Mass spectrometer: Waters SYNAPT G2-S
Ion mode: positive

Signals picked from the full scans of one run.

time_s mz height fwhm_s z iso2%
564 287.134 2.8e3 5 - -
564 268.165 1.8e3 8 1 -
564 112.050 1.2e3 5 - -
564 304.161 6.8e2 7 - -
564 399.162 6.7e2 3 - -
564 295.093 6.1e2 4 - -
564 293.170 6.0e2 13 - -
564 401.122 5.7e2 7 - -
564 315.083 4.9e2 9 - -
564 408.161 4.8e2 7 - -
565 319.125 1.5e3 6 - -
565 347.157 1.4e3 8 - -
565 275.160 9.6e2 14 - -
565 262.103 8.9e2 6 - -
565 255.106 8.3e2 13 - -
565 301.113 6.5e2 6 - -
565 147.077 4.8e2 6 - -
566 248.088 1.1e3 5 - -
566 231.062 6.8e2 5 - -
566 385.146 6.7e2 9 - -
566 270.069 4.9e2 5 - -
567 321.076 9.1e2 9 - -
567 303.064 8.7e2 5 - -
567 257.059 7.1e2 6 - -
567 673.277 6.6e2 5 - -
567 203.066 5.0e2 5 - -
567 237.090 4.9e2 12 - -
568 137.045 7.6e2 6 - -
568 810.367 6.0e2 22 - -
568 287.966 5.1e2 7 - -
569 280.963 1.9e3 18 1 -
569 834.237 1.6e3 45 - -
569 416.859 1.6e3 5 - -
569 158.951 8.7e2 24 - -
569 336.893 7.8e2 12 - -
569 182.987 6.9e2 21 - -
569 189.087 6.0e2 5 - -
569 361.207 5.7e2 13 - -
569 192.049 5.1e2 4 - -
570 182.081 2.5e3 6 1 -
570 273.144 1.3e3 13 - -
570 540.167 8.2e2 5 - -
570 304.160 6.2e2 5 - -
570 213.123 6.1e2 13 - -
570 541.172 5.3e2 14 - -
571 428.174 2.2e3 6 - -
571 410.165 1.3e3 6 - -
571 138.055 1.0e3 27 - -
571 290.146 7.3e2 15 - -
571 347.121 5.1e2 12 - -
573 210.112 1.7e3 18 1 -
573 273.118 8.0e2 6 - -
573 331.146 5.7e2 13 - -
574 189.135 7.8e2 11 - -
574 285.053 5.5e2 5 - -
575 205.154 2.8e3 15 - -
575 249.144 2.1e3 6 1 -
575 142.050 1.7e3 5 - -
575 156.065 1.3e3 44 - -
575 303.064 1.3e3 4 - -
575 124.039 8.7e2 7 - -
575 257.059 7.3e2 4 - -
575 458.127 5.7e2 13 - -
575 263.098 5.2e2 8 - -
576 160.060 7.9e2 6 - -
577 200.037 1.0e3 21 - -
577 749.282 8.0e2 14 1 -
577 305.145 4.8e2 14 - -
578 180.088 2.3e3 5 1 -
578 283.139 1.1e3 4 - -
578 137.045 9.6e2 5 - -
579 284.025 5.6e2 8 - -
579 533.218 5.5e2 5 - -
579 313.136 5.2e2 14 - -
579 749.274 5.1e2 14 - -
580 290.086 2.8e3 5 - -
580 243.043 2.2e3 6 - -
580 289.048 2.1e3 6 1 -
580 308.097 2.0e3 7 1 -
580 688.167 1.7e3 5 - -
580 307.059 1.3e3 7 - -
580 470.148 9.1e2 9 - -
580 271.038 8.9e2 6 - -
580 214.016 8.9e2 6 - -
580 673.198 6.3e2 5 - -
580 259.129 5.1e2 11 - -
580 167.034 4.9e2 7 - -
581 170.081 8.3e2 19 - -
582 199.107 1.8e3 7 1 -
582 819.285 1.8e3 5 - -
582 245.113 1.4e3 5 - -
582 289.150 1.2e3 22 - -
582 204.032 1.1e3 15 - -
582 128.035 1.1e3 6 - -
582 249.082 9.9e2 5 - -
582 244.129 8.9e2 6 - -
582 284.120 8.3e2 8 - -
582 204.087 7.9e2 7 - -
582 371.057 6.4e2 12 - -
582 616.257 5.2e2 7 1 -
